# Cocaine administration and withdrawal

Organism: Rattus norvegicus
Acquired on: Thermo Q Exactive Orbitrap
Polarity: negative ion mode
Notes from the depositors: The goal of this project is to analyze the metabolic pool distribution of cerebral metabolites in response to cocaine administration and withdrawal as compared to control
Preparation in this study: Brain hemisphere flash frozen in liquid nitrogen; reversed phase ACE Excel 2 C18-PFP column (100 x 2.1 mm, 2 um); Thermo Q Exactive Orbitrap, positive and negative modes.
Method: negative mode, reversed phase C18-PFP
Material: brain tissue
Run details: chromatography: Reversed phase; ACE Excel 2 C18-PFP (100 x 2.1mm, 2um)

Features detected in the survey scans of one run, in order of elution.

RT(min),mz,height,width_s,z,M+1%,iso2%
5.10,209.1,1.9e4,2,-,-,-
5.10,517.2,1.9e4,2,1,42,-
5.10,145.0,1.7e4,4,-,-,-
5.10,479.3,1.3e4,2,-,-,-
5.10,334.6,1.3e4,3,-,-,-
5.10,942.4,9.3e3,3,-,-,-
5.10,950.9,8.4e3,4,-,-,-
5.10,962.1,8.0e3,7,-,-,-
5.10,169.1,7.6e3,6,-,-,-
5.10,372.4,7.0e3,6,-,-,-
5.10,460.3,6.9e3,11,-,-,-
5.10,443.0,6.8e3,3,-,-,-
5.10,633.4,6.6e3,4,-,-,-
5.10,629.5,5.7e3,10,-,-,-
5.10,265.3,2.5e4,2,1,28,-
5.10,382.4,1.9e4,3,-,-,-
5.10,264.5,1.4e4,2,-,-,-
5.10,978.3,8.2e3,2,-,-,-
5.10,802.3,7.6e3,3,-,-,-
5.10,846.5,6.0e3,3,-,-,-
5.11,740.5,1.5e4,5,-,-,-
5.11,430.3,1.0e4,3,-,-,-
5.11,859.9,8.7e3,2,-,-,-
5.11,715.3,8.3e3,4,-,-,-
5.11,583.1,8.0e3,2,-,-,-
5.11,420.4,7.3e3,4,-,-,-
5.11,997.7,7.0e3,6,-,-,-
5.11,609.3,6.9e3,5,1,58,-
5.12,315.2,3.2e4,2,-,-,-
5.12,784.9,1.1e4,5,-,-,-
5.12,611.4,9.7e3,3,-,-,-
5.12,896.9,9.5e3,3,-,-,-
5.12,725.0,7.1e3,3,-,-,-
5.12,301.1,2.3e4,2,1,32,-
5.12,463.3,1.7e4,3,-,-,-
5.12,703.2,1.5e4,3,-,-,-
5.12,432.2,1.3e4,2,-,-,-
5.12,946.0,1.2e4,1,-,-,-
5.12,972.9,8.2e3,3,-,-,-
5.12,705.3,7.9e3,2,-,-,-
5.12,362.3,6.9e3,3,-,-,-
5.12,764.1,6.8e3,3,-,-,-
5.13,329.2,2.6e4,2,-,-,-
5.13,337.3,1.7e4,3,-,-,-
5.13,288.2,1.5e4,2,-,-,-
5.13,488.1,1.4e4,11,-,-,-
5.13,233.2,1.3e4,3,-,-,-
5.13,739.1,7.9e3,3,-,-,-
5.13,526.6,7.8e3,3,-,-,-
5.13,809.1,6.4e3,4,-,-,-
5.13,566.5,6.3e3,2,-,-,-
5.13,777.3,6.0e3,5,-,-,-
5.13,806.9,5.6e3,5,-,-,-
5.14,498.3,3.9e4,3,1,40,16
5.14,290.2,3.2e4,1,-,-,-
5.14,957.1,2.1e4,2,-,-,-
5.14,862.4,9.5e3,6,-,-,-
5.14,991.4,9.4e3,4,-,-,-
5.14,647.7,8.1e3,3,-,-,-
5.14,494.3,7.6e3,3,-,-,-
5.14,953.3,7.4e3,3,-,-,-
5.14,717.2,7.2e3,3,-,-,-
5.15,679.3,3.9e4,3,1,23,-
5.15,448.5,3.6e4,2,1,48,-
5.15,701.1,1.7e4,3,1,35,-
5.15,479.3,1.5e4,2,-,-,-
5.15,416.3,1.5e4,5,-,-,-
5.15,563.1,1.1e4,4,1,43,-
5.15,408.4,1.0e4,1,-,-,-
5.15,973.4,1.0e4,3,-,-,-
5.15,964.4,9.9e3,4,-,-,-
5.15,984.3,9.7e3,2,1,89,-
5.15,762.0,8.3e3,3,-,-,-
5.15,742.6,8.2e3,5,-,-,-
5.15,379.2,6.6e3,2,-,-,-
5.15,380.4,5.7e3,3,-,-,-
5.15,304.2,3.2e4,2,-,-,-
5.15,305.3,2.2e4,14,-,-,-
5.15,355.3,1.3e4,7,-,-,-
5.15,973.8,7.7e3,7,-,-,-
5.15,306.3,7.6e3,13,-,-,-
5.15,967.4,6.3e3,12,-,-,-
5.16,457.3,3.4e4,2,-,-,-
5.16,475.3,1.7e4,2,-,-,-
5.16,502.3,1.3e4,2,-,-,-
5.16,945.1,8.7e3,5,-,-,-
5.16,800.7,6.8e3,4,-,-,-
5.16,878.8,6.7e3,4,-,-,-
5.16,492.3,5.7e3,7,-,-,-
5.16,270.2,3.8e4,1,-,-,-
5.16,399.2,3.0e4,1,-,-,-
5.16,402.2,2.2e4,3,-,-,-
5.16,496.3,2.1e4,2,-,-,-
5.16,470.7,1.4e4,2,-,-,-
5.16,632.8,1.4e4,2,-,-,-
5.16,458.7,1.3e4,2,-,-,-
5.16,497.3,1.3e4,2,-,-,-
5.16,573.0,1.3e4,3,-,-,-
5.16,833.3,1.2e4,7,-,-,-
5.16,996.1,1.2e4,4,-,-,-
